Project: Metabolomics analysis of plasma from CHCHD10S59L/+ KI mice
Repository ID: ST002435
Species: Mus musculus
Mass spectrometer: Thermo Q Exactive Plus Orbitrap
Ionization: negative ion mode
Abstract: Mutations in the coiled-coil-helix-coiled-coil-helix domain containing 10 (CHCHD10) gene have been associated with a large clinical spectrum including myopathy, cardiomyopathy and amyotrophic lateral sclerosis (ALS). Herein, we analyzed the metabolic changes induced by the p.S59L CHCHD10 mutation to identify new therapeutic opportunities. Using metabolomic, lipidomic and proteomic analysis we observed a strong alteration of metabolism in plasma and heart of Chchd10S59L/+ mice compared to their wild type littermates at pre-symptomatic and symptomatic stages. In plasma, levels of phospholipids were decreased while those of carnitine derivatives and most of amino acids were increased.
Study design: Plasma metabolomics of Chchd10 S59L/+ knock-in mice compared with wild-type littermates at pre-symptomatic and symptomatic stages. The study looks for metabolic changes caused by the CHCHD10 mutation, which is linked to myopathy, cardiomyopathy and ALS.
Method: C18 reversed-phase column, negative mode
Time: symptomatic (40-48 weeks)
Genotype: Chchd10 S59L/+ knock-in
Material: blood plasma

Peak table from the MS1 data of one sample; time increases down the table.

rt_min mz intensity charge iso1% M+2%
9.96 399.118 1.8e5 1 21 -
9.96 245.103 4.7e5 1 16 -
9.96 321.057 2.2e5 - - -
9.96 141.091 2.1e5 - - -
9.97 257.140 3.8e5 1 16 -
9.97 221.079 1.5e5 - - -
9.97 153.055 5.1e5 - - -
9.98 167.107 1.8e5 - - -
9.98 375.167 7.3e5 1 19 -
9.98 272.151 2.9e5 - - -
9.99 271.119 2.3e5 1 20 -
9.99 397.149 1.7e5 - - -
10.00 273.171 2.1e5 - - -
10.01 258.171 1.6e5 - - -
10.01 219.951 1.5e5 - - -
10.02 229.145 1.6e5 - - -
10.03 225.113 7.6e5 - - -
10.03 231.124 4.7e5 - - -
10.03 360.240 3.6e5 1 19 -
10.05 247.155 1.5e5 - - -
10.06 61.987 3.5e5 - - -
10.06 134.060 4.5e5 - - -
10.06 155.107 1.4e5 - - -
10.07 282.133 8.0e5 1 15 -
10.07 185.045 7.1e5 1 10 -
10.07 281.101 5.1e5 1 12 -
10.07 178.050 4.5e5 - - -
10.07 475.183 2.4e5 1 24 -
10.07 350.120 1.7e5 1 25 -
10.07 349.089 1.5e5 - - -
10.07 221.079 1.4e5 - - -
10.09 275.151 4.7e5 1 20 -
10.09 118.926 3.8e5 - - -
10.09 227.090 5.0e5 - - -
10.10 245.103 4.6e5 1 16 -
10.11 325.178 1.4e5 1 22 -
10.11 285.135 7.2e5 1 14 -
10.11 307.117 1.8e5 - - -
10.13 257.140 5.9e5 1 16 -
10.14 270.172 3.6e5 1 15 -
